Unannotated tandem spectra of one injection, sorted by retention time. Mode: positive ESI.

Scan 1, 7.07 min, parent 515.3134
No. | mz | Intensity
--- | --- | ---
1 | 86.0977 | 511
2 | 104.1076 | 2448
3 | 146.9813 | 1544
4 | 184.0736 | 1169
5 | 313.2740 | 2094
6 | 314.2768 | 565
7 | 415.2206 | 362
8 | 459.2478 | 10000
9 | 460.2522 | 1376
10 | 478.3229 | 419

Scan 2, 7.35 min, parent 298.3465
No. | mz | Intensity
--- | --- | ---
1 | 158.1901 | 1685
2 | 159.1955 | 231
3 | 186.2231 | 1213
4 | 187.2303 | 181
5 | 296.3171 | 139
6 | 298.3466 | 10000

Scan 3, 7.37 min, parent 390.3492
No. | mz | Intensity
--- | --- | ---
1 | 98.9860 | 482
2 | 109.0765 | 2158
3 | 110.0783 | 506
4 | 126.1054 | 1947
5 | 155.0110 | 1169
6 | 388.3212 | 543
7 | 390.3487 | 10000

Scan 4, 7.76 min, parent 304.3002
No. | mz | Intensity
--- | --- | ---
1 | 80.0505 | 1187
2 | 81.0523 | 202
3 | 304.3004 | 10000

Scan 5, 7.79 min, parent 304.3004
No. | mz | Intensity
--- | --- | ---
1 | 80.0507 | 1304
2 | 81.0530 | 110
3 | 304.2993 | 10000

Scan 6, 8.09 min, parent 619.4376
No. | mz | Intensity
--- | --- | ---
1 | 331.9540 | 515
2 | 393.9692 | 938
3 | 413.9807 | 557
4 | 415.9744 | 569
5 | 455.9901 | 867
6 | 475.9916 | 1000
7 | 477.9886 | 1775
8 | 540.0046 | 4758
9 | 558.0168 | 1581
10 | 619.4391 | 10000

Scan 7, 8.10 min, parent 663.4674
No. | mz | Intensity
--- | --- | ---
1 | 184.0708 | 2129
2 | 185.0739 | 264
3 | 622.0344 | 369
4 | 663.4648 | 10000

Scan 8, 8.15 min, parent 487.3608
No. | mz | Intensity
--- | --- | ---
1 | 133.1010 | 1282
2 | 149.0978 | 447
3 | 171.1015 | 241
4 | 305.1558 | 96
5 | 487.3607 | 10000

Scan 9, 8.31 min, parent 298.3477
No. | mz | Intensity
--- | --- | ---
1 | 88.0766 | 285
2 | 256.2635 | 10000
3 | 257.2689 | 1925
4 | 298.3459 | 3567

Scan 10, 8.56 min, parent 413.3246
No. | mz | Intensity
--- | --- | ---
1 | 119.0873 | 349
2 | 173.1631 | 341
3 | 324.3252 | 365
4 | 337.2089 | 432
5 | 413.3239 | 10000

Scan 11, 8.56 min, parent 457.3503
No. | mz | Intensity
--- | --- | ---
1 | 135.1230 | 498
2 | 184.0713 | 616
3 | 457.3503 | 10000

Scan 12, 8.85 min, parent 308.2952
No. | mz | Intensity
--- | --- | ---
1 | 72.0823 | 721
2 | 98.0609 | 2656
3 | 99.0650 | 504
4 | 126.0938 | 388
5 | 140.1030 | 942
6 | 154.1243 | 610
7 | 168.1380 | 539
8 | 196.1677 | 600
9 | 308.2950 | 10000

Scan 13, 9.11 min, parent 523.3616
No. | mz | Intensity
--- | --- | ---
1 | 124.9976 | 435
2 | 184.0735 | 1584
3 | 185.0787 | 466
4 | 211.0947 | 422
5 | 339.2936 | 422
6 | 521.3450 | 853
7 | 521.4168 | 461
8 | 523.3621 | 10000

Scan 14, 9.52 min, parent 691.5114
No. | mz | Intensity
--- | --- | ---
1 | 211.0947 | 600
2 | 227.1290 | 553
3 | 358.3108 | 641
4 | 409.2554 | 451
5 | 437.2120 | 1211
6 | 483.3651 | 693
7 | 505.3488 | 1630
8 | 506.3512 | 616
9 | 689.4943 | 2111
10 | 691.5126 | 10000

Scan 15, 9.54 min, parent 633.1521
No. | mz | Intensity
--- | --- | ---
1 | 223.0646 | 1649
2 | 224.0676 | 1003
3 | 225.0442 | 963
4 | 287.0056 | 889
5 | 299.0620 | 929
6 | 301.0579 | 691
7 | 355.0679 | 1014
8 | 356.0708 | 1371
9 | 357.0683 | 2839
10 | 633.1516 | 10000

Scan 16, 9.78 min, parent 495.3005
No. | mz | Intensity
--- | --- | ---
1 | 184.0753 | 106
2 | 495.2998 | 10000

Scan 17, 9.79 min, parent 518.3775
No. | mz | Intensity
--- | --- | ---
1 | 305.1316 | 2462
2 | 306.1331 | 602
3 | 361.1931 | 10000
4 | 362.1964 | 2903
5 | 417.2556 | 4595
6 | 418.2543 | 1116
7 | 473.3281 | 1823
8 | 474.3224 | 323

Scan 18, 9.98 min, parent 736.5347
No. | mz | Intensity
--- | --- | ---
1 | 117.0920 | 141
2 | 137.1069 | 128
3 | 184.0742 | 343
4 | 282.2778 | 124
5 | 339.2935 | 102
6 | 482.3117 | 95
7 | 601.5121 | 94
8 | 619.4746 | 101
9 | 733.5313 | 99
10 | 736.5342 | 10000

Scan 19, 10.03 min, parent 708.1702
No. | mz | Intensity
--- | --- | ---
1 | 223.0652 | 689
2 | 299.0647 | 620
3 | 341.3028 | 536
4 | 356.0665 | 971
5 | 357.0670 | 1267
6 | 361.0291 | 462
7 | 372.1010 | 828
8 | 673.4955 | 1193
9 | 705.5300 | 804
10 | 708.1714 | 10000

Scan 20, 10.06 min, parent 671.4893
No. | mz | Intensity
--- | --- | ---
1 | 135.1175 | 397
2 | 184.0738 | 2827
3 | 313.2698 | 453
4 | 335.2213 | 649
5 | 575.5062 | 1237
6 | 576.5102 | 553
7 | 577.5225 | 1605
8 | 578.5281 | 483
9 | 669.4806 | 523
10 | 671.4875 | 10000

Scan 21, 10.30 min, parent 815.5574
No. | mz | Intensity
--- | --- | ---
1 | 184.0738 | 6562
2 | 220.0374 | 2576
3 | 631.5692 | 660
4 | 632.5701 | 549
5 | 633.5636 | 329
6 | 647.4799 | 623
7 | 812.0626 | 475
8 | 812.6015 | 437
9 | 813.5078 | 1696
10 | 815.5598 | 10000

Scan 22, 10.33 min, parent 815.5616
No. | mz | Intensity
--- | --- | ---
1 | 184.0741 | 9551
2 | 220.0378 | 1400
3 | 631.5676 | 1815
4 | 632.5665 | 704
5 | 647.4922 | 845
6 | 811.8055 | 1080
7 | 812.3023 | 768
8 | 812.6069 | 759
9 | 813.5203 | 1350
10 | 815.5594 | 10000

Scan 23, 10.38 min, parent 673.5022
No. | mz | Intensity
--- | --- | ---
1 | 184.0758 | 486
2 | 335.2213 | 466
3 | 339.2888 | 305
4 | 391.2394 | 352
5 | 573.4901 | 401
6 | 575.5101 | 434
7 | 576.5073 | 305
8 | 577.5177 | 914
9 | 671.4863 | 416
10 | 673.5012 | 10000

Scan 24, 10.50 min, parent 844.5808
No. | mz | Intensity
--- | --- | ---
1 | 117.0911 | 310
2 | 175.1312 | 603
3 | 184.0733 | 665
4 | 186.1256 | 410
5 | 447.2879 | 393
6 | 573.4890 | 280
7 | 621.4246 | 280
8 | 679.4692 | 283
9 | 801.0457 | 293
10 | 844.5831 | 10000

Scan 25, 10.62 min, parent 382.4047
No. | mz | Intensity
--- | --- | ---
1 | 130.1211 | 1124
2 | 135.1179 | 354
3 | 312.3269 | 1613
4 | 313.3260 | 341
5 | 382.4054 | 10000

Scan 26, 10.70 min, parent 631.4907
No. | mz | Intensity
--- | --- | ---
1 | 291.1962 | 188
2 | 319.2210 | 303
3 | 325.3232 | 275
4 | 351.3414 | 190
5 | 587.5512 | 285
6 | 629.4747 | 2130
7 | 631.4896 | 10000

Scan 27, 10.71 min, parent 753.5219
No. | mz | Intensity
--- | --- | ---
1 | 117.0929 | 1774
2 | 148.9973 | 2614
3 | 467.3099 | 1607
4 | 525.3495 | 1445
5 | 554.3692 | 1669
6 | 583.3908 | 1388
7 | 625.5176 | 1658
8 | 729.0021 | 1462
9 | 751.5245 | 2914
10 | 753.5219 | 10000

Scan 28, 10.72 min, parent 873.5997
No. | mz | Intensity
--- | --- | ---
1 | 175.1333 | 615
2 | 573.4892 | 1224
3 | 575.5051 | 2600
4 | 576.5081 | 1952
5 | 601.5167 | 1744
6 | 602.5181 | 942
7 | 869.7195 | 1879
8 | 870.7269 | 2527
9 | 871.7415 | 905
10 | 873.6035 | 10000

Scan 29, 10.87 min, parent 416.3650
No. | mz | Intensity
--- | --- | ---
1 | 123.0807 | 249
2 | 150.0672 | 1202
3 | 151.0758 | 10000
4 | 152.0811 | 1031
5 | 191.1060 | 1329
6 | 205.1230 | 253
7 | 416.3654 | 1675

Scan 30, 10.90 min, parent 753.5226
No. | mz | Intensity
--- | --- | ---
1 | 148.9966 | 1440
2 | 409.2669 | 1509
3 | 438.2888 | 1075
4 | 467.3068 | 918
5 | 496.3302 | 1279
6 | 525.3542 | 937
7 | 554.3712 | 995
8 | 625.5175 | 1206
9 | 751.5338 | 1101
10 | 753.5174 | 10000

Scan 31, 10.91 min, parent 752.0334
No. | mz | Intensity
--- | --- | ---
1 | 148.9983 | 10000
2 | 380.2474 | 5977
3 | 438.2870 | 6938
4 | 467.3084 | 6211
5 | 496.3333 | 7344
6 | 525.3518 | 7856
7 | 554.3762 | 6016
8 | 583.3943 | 5952
9 | 625.5201 | 4990
10 | 641.4342 | 6597

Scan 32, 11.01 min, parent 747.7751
No. | mz | Intensity
--- | --- | ---
1 | 117.0906 | 9653
2 | 415.9424 | 9141
3 | 435.2866 | 7910
4 | 493.3308 | 7080
5 | 496.3314 | 10000
6 | 505.3363 | 6353
7 | 525.3505 | 6650
8 | 583.9001 | 6245
9 | 612.4113 | 6299
10 | 625.5238 | 5815

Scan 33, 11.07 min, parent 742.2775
No. | mz | Intensity
--- | --- | ---
1 | 117.0908 | 1714
2 | 137.1063 | 1302
3 | 166.1291 | 1331
4 | 175.1331 | 1809
5 | 263.2375 | 1307
6 | 438.2881 | 1246
7 | 467.8090 | 1223
8 | 496.3249 | 1296
9 | 599.5034 | 10000
10 | 600.5043 | 5537

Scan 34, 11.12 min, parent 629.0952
No. | mz | Intensity
--- | --- | ---
1 | 319.2250 | 541
2 | 375.2469 | 342
3 | 447.2931 | 435
4 | 467.2916 | 266
5 | 505.3472 | 262
6 | 563.3764 | 432
7 | 621.4239 | 325
8 | 622.4228 | 276
9 | 629.0940 | 10000

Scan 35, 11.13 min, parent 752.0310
No. | mz | Intensity
--- | --- | ---
1 | 148.9973 | 5049
2 | 409.2650 | 5957
3 | 438.2880 | 5332
4 | 496.3300 | 7114
5 | 554.3671 | 10000
6 | 554.8767 | 5239
7 | 583.3884 | 6187
8 | 612.4090 | 5122
9 | 641.4329 | 6660
10 | 670.4548 | 6357

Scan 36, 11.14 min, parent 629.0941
No. | mz | Intensity
--- | --- | ---
1 | 319.2209 | 453
2 | 341.3568 | 503
3 | 380.2471 | 250
4 | 389.3550 | 253
5 | 438.2844 | 412
6 | 505.3382 | 388
7 | 563.3786 | 318
8 | 621.4227 | 347
9 | 627.5232 | 312
10 | 629.0956 | 10000

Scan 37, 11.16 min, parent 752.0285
No. | mz | Intensity
--- | --- | ---
1 | 148.9959 | 6094
2 | 380.2453 | 5854
3 | 409.2690 | 5356
4 | 438.2896 | 5410
5 | 467.3093 | 8804
6 | 496.3324 | 6538
7 | 525.3487 | 5732
8 | 554.3726 | 7114
9 | 583.3975 | 10000
10 | 612.4117 | 5308

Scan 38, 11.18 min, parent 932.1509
No. | mz | Intensity
--- | --- | ---
1 | 87.0436 | 243
2 | 99.0816 | 236
3 | 157.1253 | 224
4 | 505.3352 | 220
5 | 533.3274 | 240
6 | 679.4631 | 286
7 | 707.4601 | 253
8 | 795.5428 | 239
9 | 930.6185 | 6866
10 | 932.1451 | 10000

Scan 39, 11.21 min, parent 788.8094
No. | mz | Intensity
--- | --- | ---
1 | 184.0730 | 10000
2 | 409.2636 | 2247
3 | 424.2675 | 3054
4 | 598.3995 | 2294
5 | 670.4498 | 2231
6 | 714.4806 | 2231
7 | 753.2699 | 3735
8 | 785.4892 | 2279
9 | 785.5433 | 3086
10 | 786.0194 | 2294

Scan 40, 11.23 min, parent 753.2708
No. | mz | Intensity
--- | --- | ---
1 | 467.3108 | 646
2 | 496.3308 | 867
3 | 525.3512 | 785
4 | 525.8504 | 607
5 | 554.3718 | 759
6 | 583.8942 | 622
7 | 612.4154 | 692
8 | 641.4345 | 808
9 | 641.9365 | 804
10 | 753.2691 | 10000

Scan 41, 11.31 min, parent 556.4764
No. | mz | Intensity
--- | --- | ---
1 | 125.0936 | 227
2 | 414.3679 | 416
3 | 510.4745 | 191
4 | 538.4634 | 2496
5 | 539.4705 | 1393
6 | 556.4730 | 10000

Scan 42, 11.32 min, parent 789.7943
No. | mz | Intensity
--- | --- | ---
1 | 184.0732 | 1333
2 | 409.2642 | 590
3 | 560.5004 | 490
4 | 583.8903 | 605
5 | 612.4171 | 506
6 | 753.0150 | 487
7 | 753.2680 | 1343
8 | 786.5463 | 750
9 | 787.5707 | 500
10 | 789.7923 | 10000

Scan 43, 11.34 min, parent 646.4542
No. | mz | Intensity
--- | --- | ---
1 | 324.3204 | 1582
2 | 339.3342 | 1190
3 | 341.3519 | 9131
4 | 342.3589 | 1067
5 | 348.3255 | 1361
6 | 365.3528 | 7383
7 | 366.3593 | 1747
8 | 560.5019 | 1698
9 | 603.5831 | 10000
10 | 604.5856 | 2827

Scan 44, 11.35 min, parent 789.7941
No. | mz | Intensity
--- | --- | ---
1 | 184.0735 | 1427
2 | 525.3542 | 782
3 | 560.5002 | 1290
4 | 561.5065 | 677
5 | 753.2651 | 590
6 | 753.5159 | 782
7 | 786.0593 | 755
8 | 786.5892 | 669
9 | 787.5942 | 853
10 | 789.7935 | 10000

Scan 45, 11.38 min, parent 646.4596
No. | mz | Intensity
--- | --- | ---
1 | 324.3282 | 2600
2 | 341.3528 | 10000
3 | 365.3576 | 7510
4 | 367.3656 | 2335
5 | 447.2945 | 2798
6 | 496.8341 | 2291
7 | 525.8578 | 2291
8 | 560.4995 | 4492
9 | 603.5908 | 8394
10 | 604.5845 | 2886

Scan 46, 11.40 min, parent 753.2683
No. | mz | Intensity
--- | --- | ---
1 | 380.2484 | 611
2 | 409.2648 | 664
3 | 467.3091 | 714
4 | 496.3333 | 633
5 | 525.3561 | 845
6 | 583.3954 | 604
7 | 612.4052 | 648
8 | 612.9152 | 812
9 | 641.4349 | 580
10 | 753.2684 | 10000

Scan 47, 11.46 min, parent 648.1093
No. | mz | Intensity
--- | --- | ---
1 | 380.2436 | 431
2 | 648.1064 | 10000

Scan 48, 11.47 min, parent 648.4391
No. | mz | Intensity
--- | --- | ---
1 | 417.2513 | 511
2 | 587.4799 | 521
3 | 645.5373 | 425
4 | 648.4415 | 10000

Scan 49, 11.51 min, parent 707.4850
No. | mz | Intensity
--- | --- | ---
1 | 90.9784 | 265
2 | 639.4980 | 10000
3 | 640.5002 | 4539
4 | 641.5013 | 1069
5 | 642.5024 | 335
6 | 663.4482 | 352
7 | 705.4697 | 255

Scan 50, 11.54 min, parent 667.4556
No. | mz | Intensity
--- | --- | ---
1 | 409.2649 | 508
2 | 467.3206 | 461
3 | 554.3663 | 372
4 | 664.5278 | 386
5 | 664.6058 | 372
6 | 665.6550 | 522
7 | 665.8650 | 456
8 | 667.4541 | 10000

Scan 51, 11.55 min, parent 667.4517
No. | mz | Intensity
--- | --- | ---
1 | 175.1337 | 311
2 | 389.2517 | 424
3 | 438.2868 | 471
4 | 496.3394 | 297
5 | 505.3358 | 304
6 | 651.4413 | 284
7 | 665.4299 | 301
8 | 665.6464 | 711
9 | 665.8529 | 541
10 | 667.4539 | 10000

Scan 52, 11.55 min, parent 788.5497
No. | mz | Intensity
--- | --- | ---
1 | 184.0759 | 10000
2 | 186.1251 | 4285
3 | 380.2473 | 4519
4 | 396.9277 | 4153
5 | 467.3029 | 5283
6 | 525.3522 | 4619
7 | 540.8618 | 4717
8 | 785.5184 | 4053
9 | 785.5848 | 4651
10 | 786.0165 | 4219

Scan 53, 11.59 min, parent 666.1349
No. | mz | Intensity
--- | --- | ---
1 | 353.3579 | 6387
2 | 386.3448 | 8320
3 | 467.3014 | 8149
4 | 495.2574 | 7310
5 | 621.4197 | 8569
6 | 651.4291 | 6470
7 | 663.4730 | 10000

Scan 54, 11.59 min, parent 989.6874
No. | mz | Intensity
--- | --- | ---
1 | 175.1337 | 556
2 | 409.2685 | 432
3 | 467.3089 | 872
4 | 496.3187 | 454
5 | 525.3535 | 501
6 | 554.3729 | 709
7 | 583.3964 | 803
8 | 583.8875 | 545
9 | 641.9367 | 601
10 | 989.6758 | 10000

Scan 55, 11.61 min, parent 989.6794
No. | mz | Intensity
--- | --- | ---
1 | 186.1233 | 425
2 | 409.2626 | 431
3 | 438.7891 | 570
4 | 467.3107 | 439
5 | 525.3526 | 527
6 | 563.3725 | 416
7 | 612.4080 | 468
8 | 670.9543 | 416
9 | 911.6379 | 492
10 | 989.6787 | 10000

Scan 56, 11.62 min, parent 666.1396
No. | mz | Intensity
--- | --- | ---
1 | 273.1732 | 4263
2 | 351.2298 | 4790
3 | 380.2410 | 4946
4 | 409.2726 | 7524
5 | 496.3237 | 4736
6 | 505.3355 | 4631
7 | 563.3838 | 5107
8 | 621.4253 | 4631
9 | 651.7675 | 10000
10 | 663.4578 | 5107

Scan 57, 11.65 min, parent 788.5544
No. | mz | Intensity
--- | --- | ---
1 | 184.0733 | 10000
2 | 483.9860 | 5591
3 | 554.3730 | 5000
4 | 612.4173 | 4407
5 | 641.4287 | 5757
6 | 753.2726 | 4771
7 | 785.5262 | 7041
8 | 785.7880 | 5396
9 | 786.0239 | 5298
10 | 786.5850 | 5166

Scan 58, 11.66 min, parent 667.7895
No. | mz | Intensity
--- | --- | ---
1 | 409.2695 | 188
2 | 409.7639 | 198
3 | 429.2846 | 190
4 | 438.2899 | 328
5 | 447.2936 | 246
6 | 496.8286 | 201
7 | 554.3759 | 220
8 | 651.7771 | 216
9 | 665.6453 | 270
10 | 667.7893 | 10000

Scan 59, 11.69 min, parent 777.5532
No. | mz | Intensity
--- | --- | ---
1 | 402.2559 | 7593
2 | 415.9344 | 6851
3 | 435.2887 | 7222
4 | 450.2975 | 6978
5 | 460.3061 | 7344
6 | 467.3102 | 6665
7 | 547.3654 | 7158
8 | 576.3874 | 6978
9 | 670.4589 | 8887
10 | 775.2834 | 10000

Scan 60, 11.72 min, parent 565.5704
No. | mz | Intensity
--- | --- | ---
1 | 72.0813 | 438
2 | 239.2372 | 462
3 | 282.2759 | 206
4 | 310.3114 | 9731
5 | 311.3163 | 1615
6 | 312.3227 | 269
7 | 327.3371 | 10000
8 | 328.3414 | 2291
9 | 562.5895 | 330
10 | 565.5685 | 1888

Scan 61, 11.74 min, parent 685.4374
No. | mz | Intensity
--- | --- | ---
1 | 685.4367 | 10000

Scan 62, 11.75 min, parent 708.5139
No. | mz | Intensity
--- | --- | ---
1 | 439.2041 | 1259
2 | 495.2665 | 7681
3 | 496.2702 | 2499
4 | 551.3288 | 9136
5 | 552.3320 | 3779
6 | 607.3915 | 10000
7 | 608.3942 | 4661
8 | 663.4553 | 8345
9 | 664.4572 | 4734
10 | 665.4590 | 983

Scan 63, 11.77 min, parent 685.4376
No. | mz | Intensity
--- | --- | ---
1 | 685.4377 | 10000

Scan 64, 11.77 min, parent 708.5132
No. | mz | Intensity
--- | --- | ---
1 | 439.2032 | 1282
2 | 495.2670 | 7163
3 | 496.2712 | 2476
4 | 551.3294 | 9443
5 | 552.3332 | 3762
6 | 607.3932 | 10000
7 | 608.3970 | 4302
8 | 663.4558 | 8608
9 | 664.4573 | 4492
10 | 665.4643 | 766

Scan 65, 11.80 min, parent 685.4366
No. | mz | Intensity
--- | --- | ---
1 | 685.4371 | 10000

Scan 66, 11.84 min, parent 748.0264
No. | mz | Intensity
--- | --- | ---
1 | 380.2474 | 5938
2 | 409.2679 | 7471
3 | 438.2835 | 6895
4 | 454.9681 | 5342
5 | 467.3090 | 8882
6 | 473.9835 | 7510
7 | 496.3342 | 5269
8 | 525.3506 | 10000
9 | 554.8732 | 7437
10 | 612.4166 | 5630

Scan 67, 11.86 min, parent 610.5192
No. | mz | Intensity
--- | --- | ---
1 | 328.2606 | 407
2 | 610.5170 | 10000

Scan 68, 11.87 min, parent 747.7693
No. | mz | Intensity
--- | --- | ---
1 | 380.2474 | 7041
2 | 409.2674 | 5737
3 | 438.2873 | 10000
4 | 467.3057 | 6738
5 | 467.8115 | 4248
6 | 496.3331 | 7627
7 | 525.3502 | 5449
8 | 554.3704 | 6172
9 | 583.3943 | 5332
10 | 641.4330 | 4500

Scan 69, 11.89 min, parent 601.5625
No. | mz | Intensity
--- | --- | ---
1 | 367.3709 | 153
2 | 601.5655 | 10000

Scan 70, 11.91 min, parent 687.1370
No. | mz | Intensity
--- | --- | ---
1 | 90.9786 | 248
2 | 380.2428 | 355
3 | 409.2704 | 239
4 | 467.3216 | 250
5 | 615.5002 | 1332
6 | 616.5004 | 2365
7 | 617.5014 | 900
8 | 679.4451 | 248
9 | 685.4376 | 7437
10 | 687.1357 | 10000

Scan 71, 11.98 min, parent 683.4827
No. | mz | Intensity
--- | --- | ---
1 | 90.9772 | 408
2 | 409.2632 | 579
3 | 447.2959 | 434
4 | 608.3988 | 349
5 | 615.4967 | 10000
6 | 616.4980 | 4722
7 | 617.5002 | 1178
8 | 679.4574 | 540

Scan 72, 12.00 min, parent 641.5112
No. | mz | Intensity
--- | --- | ---
1 | 639.5811 | 2964
2 | 641.5129 | 10000

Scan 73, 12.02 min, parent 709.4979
No. | mz | Intensity
--- | --- | ---
1 | 495.2643 | 589
2 | 607.3953 | 634
3 | 641.5116 | 10000
4 | 642.5167 | 3967
5 | 643.5143 | 854
6 | 705.8008 | 1772
7 | 706.1482 | 2822
8 | 706.4801 | 2211
9 | 706.8149 | 1165
10 | 707.1500 | 794

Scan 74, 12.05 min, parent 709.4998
No. | mz | Intensity
--- | --- | ---
1 | 607.3975 | 821
2 | 641.5123 | 10000
3 | 642.5165 | 5210
4 | 643.5162 | 1006
5 | 705.7955 | 2502
6 | 706.1412 | 4988
7 | 706.4773 | 5107
8 | 706.8181 | 3298
9 | 707.1512 | 1307
10 | 707.4816 | 860

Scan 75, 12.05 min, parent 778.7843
No. | mz | Intensity
--- | --- | ---
1 | 431.2773 | 786
2 | 489.3235 | 975
3 | 547.3602 | 731
4 | 554.3680 | 885
5 | 583.3989 | 1039
6 | 612.4119 | 866
7 | 615.4973 | 925
8 | 641.5137 | 2333
9 | 775.6049 | 866
10 | 778.7872 | 10000

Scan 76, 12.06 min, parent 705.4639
No. | mz | Intensity
--- | --- | ---
1 | 481.8053 | 1380
2 | 551.3459 | 1246
3 | 607.3930 | 1637
4 | 641.5118 | 10000
5 | 642.5175 | 1627
6 | 686.8083 | 1205
7 | 702.4533 | 1205
8 | 703.4747 | 1235
9 | 703.6785 | 2069
10 | 705.4656 | 9670

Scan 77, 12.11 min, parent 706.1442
No. | mz | Intensity
--- | --- | ---
1 | 90.9772 | 600
2 | 607.3965 | 493
3 | 641.4539 | 793
4 | 641.5144 | 10000
5 | 642.5175 | 3357
6 | 703.4747 | 621
7 | 703.6792 | 680
8 | 703.8796 | 718
9 | 704.0806 | 894
10 | 706.1436 | 9000

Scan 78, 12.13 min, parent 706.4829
No. | mz | Intensity
--- | --- | ---
1 | 409.2664 | 369
2 | 495.2748 | 365
3 | 496.3299 | 459
4 | 551.3276 | 405
5 | 641.5129 | 7446
6 | 642.5207 | 2386
7 | 663.4458 | 347
8 | 690.1254 | 333
9 | 704.0893 | 398
10 | 706.4856 | 10000

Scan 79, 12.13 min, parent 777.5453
No. | mz | Intensity
--- | --- | ---
1 | 186.1236 | 3164
2 | 380.2424 | 3376
3 | 402.2576 | 3081
4 | 438.2904 | 3059
5 | 525.3471 | 3481
6 | 527.3550 | 3101
7 | 605.4075 | 3755
8 | 612.4197 | 2996
9 | 641.5167 | 10000
10 | 642.5125 | 6753

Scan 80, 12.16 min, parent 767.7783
No. | mz | Intensity
--- | --- | ---
1 | 438.2915 | 1235
2 | 496.3294 | 1546
3 | 583.3890 | 1250
4 | 753.0253 | 1406
5 | 753.5194 | 1664
6 | 764.0277 | 1316
7 | 764.2772 | 1309
8 | 764.5273 | 3039
9 | 764.7761 | 2611
10 | 767.7829 | 10000

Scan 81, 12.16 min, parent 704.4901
No. | mz | Intensity
--- | --- | ---
1 | 447.2890 | 2206
2 | 467.3061 | 4729
3 | 525.3636 | 3152
4 | 563.3812 | 2350
5 | 607.4041 | 2178
6 | 621.4196 | 2178
7 | 641.5113 | 10000
8 | 679.4569 | 2292
9 | 701.4420 | 2378

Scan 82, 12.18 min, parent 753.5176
No. | mz | Intensity
--- | --- | ---
1 | 380.2471 | 603
2 | 438.2843 | 545
3 | 467.3093 | 474
4 | 496.3258 | 472
5 | 525.3551 | 537
6 | 554.3662 | 744
7 | 583.8944 | 464
8 | 612.4149 | 528
9 | 641.4344 | 533
10 | 753.5208 | 10000

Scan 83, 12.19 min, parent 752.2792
No. | mz | Intensity
--- | --- | ---
1 | 380.2484 | 8008
2 | 409.2637 | 7739
3 | 525.3474 | 6543
4 | 554.3694 | 7344
5 | 554.8803 | 10000
6 | 583.3892 | 8472
7 | 641.4357 | 6514
8 | 670.4520 | 8735
9 | 737.4980 | 9868
10 | 750.5043 | 8340

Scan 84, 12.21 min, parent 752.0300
No. | mz | Intensity
--- | --- | ---
1 | 409.2685 | 8681
2 | 438.2832 | 8516
3 | 467.8059 | 7493
4 | 525.3504 | 10000
5 | 583.3944 | 8977
6 | 583.9005 | 8019
7 | 612.4129 | 7096
8 | 670.4528 | 7392
9 | 750.3063 | 6765
10 | 750.5032 | 8019

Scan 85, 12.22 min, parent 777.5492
No. | mz | Intensity
--- | --- | ---
1 | 435.2882 | 7271
2 | 460.8040 | 8750
3 | 496.8316 | 9263
4 | 513.0021 | 7441
5 | 576.3899 | 8237
6 | 612.4072 | 10000
7 | 641.4331 | 8921
8 | 774.5266 | 7559
9 | 775.0262 | 7842
10 | 775.5336 | 9092

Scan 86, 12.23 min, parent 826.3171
No. | mz | Intensity
--- | --- | ---
1 | 525.3579 | 511
2 | 591.3958 | 455
3 | 670.4541 | 441
4 | 790.0466 | 773
5 | 822.6452 | 5247
6 | 823.5496 | 577
7 | 823.6479 | 4934
8 | 824.5839 | 455
9 | 824.6489 | 1410
10 | 826.3153 | 10000

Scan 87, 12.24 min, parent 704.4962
No. | mz | Intensity
--- | --- | ---
1 | 380.2402 | 7079
2 | 438.2871 | 9641
3 | 447.2881 | 8939
4 | 467.3105 | 10000
5 | 496.8368 | 8139
6 | 607.3954 | 7169
7 | 612.9164 | 7344
8 | 702.6030 | 7699
9 | 704.4871 | 6814

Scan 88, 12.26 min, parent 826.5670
No. | mz | Intensity
--- | --- | ---
1 | 117.0924 | 536
2 | 175.1356 | 519
3 | 380.2493 | 473
4 | 493.3293 | 540
5 | 496.3316 | 574
6 | 822.6456 | 2372
7 | 822.8157 | 667
8 | 823.6475 | 2338
9 | 824.6326 | 839
10 | 826.5649 | 10000

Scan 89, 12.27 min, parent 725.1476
No. | mz | Intensity
--- | --- | ---
1 | 148.9953 | 685
2 | 603.5409 | 666
3 | 685.4368 | 3804
4 | 686.4357 | 1489
5 | 706.1493 | 666
6 | 709.8216 | 949
7 | 721.4878 | 699
8 | 723.4703 | 508
9 | 725.1474 | 10000

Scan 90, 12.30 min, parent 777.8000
No. | mz | Intensity
--- | --- | ---
1 | 380.2454 | 7134
2 | 431.2744 | 9194
3 | 493.6627 | 6987
4 | 496.3248 | 10000
5 | 527.3568 | 7134
6 | 583.3935 | 6934
7 | 663.4420 | 6987
8 | 670.4573 | 7690
9 | 728.4944 | 7285
10 | 775.3037 | 9346

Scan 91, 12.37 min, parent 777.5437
No. | mz | Intensity
--- | --- | ---
1 | 409.2685 | 5430
2 | 409.7679 | 7080
3 | 431.2794 | 5903
4 | 488.9961 | 5684
5 | 496.3291 | 5049
6 | 518.3450 | 5747
7 | 554.3672 | 6030
8 | 670.4533 | 6382
9 | 670.9649 | 4919
10 | 775.0264 | 10000

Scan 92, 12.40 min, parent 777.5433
No. | mz | Intensity
--- | --- | ---
1 | 409.2678 | 8086
2 | 431.2860 | 10000
3 | 467.3110 | 7651
4 | 489.3224 | 5869
5 | 496.3302 | 5566
6 | 583.3914 | 8306
7 | 583.8973 | 5566
8 | 634.4283 | 5957
9 | 721.9872 | 6348
10 | 775.2817 | 5957

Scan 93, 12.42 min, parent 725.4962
No. | mz | Intensity
--- | --- | ---
1 | 149.0029 | 482
2 | 389.2609 | 460
3 | 438.2882 | 427
4 | 438.7896 | 487
5 | 467.8197 | 433
6 | 603.5292 | 455
7 | 626.5164 | 438
8 | 685.4375 | 4421
9 | 686.4433 | 1429
10 | 725.4960 | 10000

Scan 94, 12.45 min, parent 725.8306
No. | mz | Intensity
--- | --- | ---
1 | 148.9989 | 310
2 | 380.2450 | 380
3 | 409.2682 | 366
4 | 438.2841 | 474
5 | 525.3391 | 366
6 | 625.5171 | 366
7 | 685.4409 | 1638
8 | 686.4381 | 806
9 | 724.2791 | 603
10 | 725.8318 | 10000

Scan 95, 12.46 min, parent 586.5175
No. | mz | Intensity
--- | --- | ---
1 | 308.2872 | 623
2 | 326.3046 | 550
3 | 586.5177 | 10000

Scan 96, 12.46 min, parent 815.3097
No. | mz | Intensity
--- | --- | ---
1 | 157.1239 | 470
2 | 504.3324 | 515
3 | 778.7872 | 1030
4 | 779.0374 | 682
5 | 779.2843 | 474
6 | 811.6066 | 1552
7 | 811.7993 | 634
8 | 812.6031 | 1410
9 | 813.6197 | 825
10 | 815.3073 | 10000

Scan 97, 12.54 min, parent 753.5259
No. | mz | Intensity
--- | --- | ---
1 | 380.2507 | 478
2 | 467.3136 | 787
3 | 496.3332 | 560
4 | 525.3482 | 760
5 | 617.5108 | 1680
6 | 618.5240 | 517
7 | 641.4306 | 635
8 | 670.4695 | 505
9 | 728.4946 | 721
10 | 753.5161 | 10000

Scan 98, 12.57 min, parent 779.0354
No. | mz | Intensity
--- | --- | ---
1 | 380.2430 | 434
2 | 409.2657 | 319
3 | 449.9633 | 330
4 | 496.3262 | 559
5 | 525.3526 | 416
6 | 547.3688 | 305
7 | 641.4291 | 315
8 | 670.9406 | 419
9 | 692.4628 | 373
10 | 779.0349 | 10000

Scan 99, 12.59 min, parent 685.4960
No. | mz | Intensity
--- | --- | ---
1 | 617.5118 | 10000
2 | 618.5106 | 4045
3 | 619.5190 | 1010
4 | 683.4346 | 375
5 | 683.4734 | 461

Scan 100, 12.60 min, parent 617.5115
No. | mz | Intensity
--- | --- | ---
1 | 413.9780 | 620
2 | 540.0066 | 1044
3 | 617.5112 | 10000

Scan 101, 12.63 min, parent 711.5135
No. | mz | Intensity
--- | --- | ---
1 | 90.9758 | 522
2 | 643.5264 | 10000
3 | 644.5292 | 6016
4 | 645.5273 | 990

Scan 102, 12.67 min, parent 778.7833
No. | mz | Intensity
--- | --- | ---
1 | 438.7925 | 308
2 | 467.3122 | 313
3 | 525.3506 | 516
4 | 554.3722 | 308
5 | 554.8775 | 328
6 | 576.3852 | 334
7 | 643.5297 | 1387
8 | 644.5290 | 695
9 | 728.4946 | 319
10 | 778.7850 | 10000

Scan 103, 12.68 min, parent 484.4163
No. | mz | Intensity
--- | --- | ---
1 | 218.1192 | 1320
2 | 219.1248 | 414
3 | 484.4143 | 10000

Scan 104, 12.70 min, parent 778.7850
No. | mz | Intensity
--- | --- | ---
1 | 431.2812 | 359
2 | 469.3146 | 406
3 | 518.3492 | 457
4 | 547.3605 | 438
5 | 554.3727 | 504
6 | 605.4118 | 351
7 | 612.4111 | 363
8 | 643.5216 | 898
9 | 728.4921 | 396
10 | 778.7847 | 10000

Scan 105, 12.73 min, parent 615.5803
No. | mz | Intensity
--- | --- | ---
1 | 336.3277 | 959
2 | 338.3418 | 1031
3 | 353.3557 | 1152
4 | 355.3663 | 1603
5 | 615.5802 | 10000

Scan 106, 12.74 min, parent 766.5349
No. | mz | Intensity
--- | --- | ---
1 | 108.0856 | 4768
2 | 380.2458 | 5879
3 | 409.7711 | 5322
4 | 438.2859 | 4907
5 | 467.3098 | 6021
6 | 496.3356 | 5322
7 | 512.6818 | 6807
8 | 525.3592 | 10000
9 | 583.3926 | 6572
10 | 728.5012 | 6294

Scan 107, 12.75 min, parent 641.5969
No. | mz | Intensity
--- | --- | ---
1 | 339.2907 | 397
2 | 639.3704 | 194
3 | 641.5958 | 10000

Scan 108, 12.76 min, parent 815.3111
No. | mz | Intensity
--- | --- | ---
1 | 532.6904 | 460
2 | 547.3661 | 445
3 | 554.3654 | 426
4 | 643.5325 | 533
5 | 707.4813 | 465
6 | 729.9596 | 431
7 | 779.0341 | 426
8 | 811.5442 | 499
9 | 812.6053 | 445
10 | 815.3087 | 10000

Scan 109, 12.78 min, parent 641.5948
No. | mz | Intensity
--- | --- | ---
1 | 339.2900 | 643
2 | 641.5981 | 10000

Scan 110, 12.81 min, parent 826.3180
No. | mz | Intensity
--- | --- | ---
1 | 493.6587 | 401
2 | 494.3273 | 393
3 | 554.3812 | 345
4 | 641.9488 | 341
5 | 822.9146 | 417
6 | 823.2294 | 765
7 | 824.0584 | 361
8 | 824.6174 | 401
9 | 824.6884 | 569
10 | 826.3177 | 10000

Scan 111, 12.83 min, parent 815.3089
No. | mz | Intensity
--- | --- | ---
1 | 371.2372 | 455
2 | 388.2487 | 401
3 | 498.6611 | 401
4 | 525.3511 | 438
5 | 778.5318 | 380
6 | 778.7877 | 486
7 | 779.0429 | 533
8 | 811.5474 | 489
9 | 812.6166 | 411
10 | 815.3081 | 10000

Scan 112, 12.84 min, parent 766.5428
No. | mz | Intensity
--- | --- | ---
1 | 438.2886 | 2886
2 | 496.3310 | 3450
3 | 525.3486 | 3848
4 | 554.3752 | 3301
5 | 612.4174 | 3000
6 | 745.1801 | 3499
7 | 763.5083 | 8394
8 | 763.8368 | 10000
9 | 764.1782 | 8525
10 | 764.5211 | 4709

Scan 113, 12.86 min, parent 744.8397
No. | mz | Intensity
--- | --- | ---
1 | 117.0928 | 605
2 | 409.2667 | 569
3 | 438.2868 | 651
4 | 467.3138 | 693
5 | 525.3512 | 495
6 | 741.7007 | 849
7 | 741.8961 | 628
8 | 742.0917 | 518
9 | 742.3022 | 436
10 | 744.8417 | 10000

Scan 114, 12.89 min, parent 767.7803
No. | mz | Intensity
--- | --- | ---
1 | 380.2448 | 450
2 | 496.3295 | 402
3 | 525.3494 | 600
4 | 583.8961 | 645
5 | 612.9104 | 366
6 | 641.4392 | 392
7 | 699.4731 | 392
8 | 764.1774 | 845
9 | 764.5213 | 592
10 | 767.7787 | 10000

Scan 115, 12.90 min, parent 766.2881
No. | mz | Intensity
--- | --- | ---
1 | 467.3101 | 2485
2 | 583.3940 | 2615
3 | 612.4193 | 2008
4 | 762.5908 | 3838
5 | 763.5060 | 6074
6 | 763.5979 | 4016
7 | 763.8483 | 10000
8 | 764.1749 | 5786
9 | 764.2754 | 2445
10 | 764.5141 | 3848

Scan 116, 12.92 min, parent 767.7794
No. | mz | Intensity
--- | --- | ---
1 | 438.2905 | 545
2 | 554.3712 | 703
3 | 583.3959 | 826
4 | 583.8969 | 541
5 | 612.4141 | 519
6 | 670.4509 | 493
7 | 764.1802 | 909
8 | 764.2761 | 482
9 | 764.5086 | 547
10 | 767.7792 | 10000

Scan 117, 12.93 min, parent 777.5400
No. | mz | Intensity
--- | --- | ---
1 | 391.9172 | 8188
2 | 431.2759 | 7485
3 | 450.2914 | 8013
4 | 493.3290 | 7720
5 | 554.3727 | 7544
6 | 605.4060 | 8247
7 | 721.4831 | 8306
8 | 750.5142 | 7661
9 | 774.5803 | 10000
10 | 775.6118 | 8188

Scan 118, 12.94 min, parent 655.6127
No. | mz | Intensity
--- | --- | ---
1 | 341.3501 | 184
2 | 369.3917 | 148
3 | 653.5663 | 161
4 | 653.6026 | 182
5 | 655.6131 | 10000

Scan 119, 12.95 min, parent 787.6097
No. | mz | Intensity
--- | --- | ---
1 | 211.0991 | 540
2 | 505.3481 | 708
3 | 531.3679 | 842
4 | 532.3727 | 354
5 | 767.5189 | 342
6 | 767.7805 | 550
7 | 768.0304 | 897
8 | 768.2767 | 397
9 | 785.5065 | 562
10 | 787.6085 | 10000

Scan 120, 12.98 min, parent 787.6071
No. | mz | Intensity
--- | --- | ---
1 | 184.0722 | 589
2 | 211.0941 | 635
3 | 505.3576 | 638
4 | 767.5241 | 848
5 | 767.7729 | 779
6 | 768.0250 | 774
7 | 768.2776 | 453
8 | 768.5250 | 529
9 | 786.0178 | 558
10 | 787.6092 | 10000

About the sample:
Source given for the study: food metagenome
Instrument: maXis
Run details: material: Grain_mixtures_zoo_foods_corn_base; food description: 42badult; extract: ethanol; method: C18 RP-UHPLC, positive mode LC-MS/MS, Bruker maXis Impact
Project: GFOP - Food - Plate22 grain complex
Tags: Global FoodOmics, GFOP, grain, complex, metabolome, microbiome
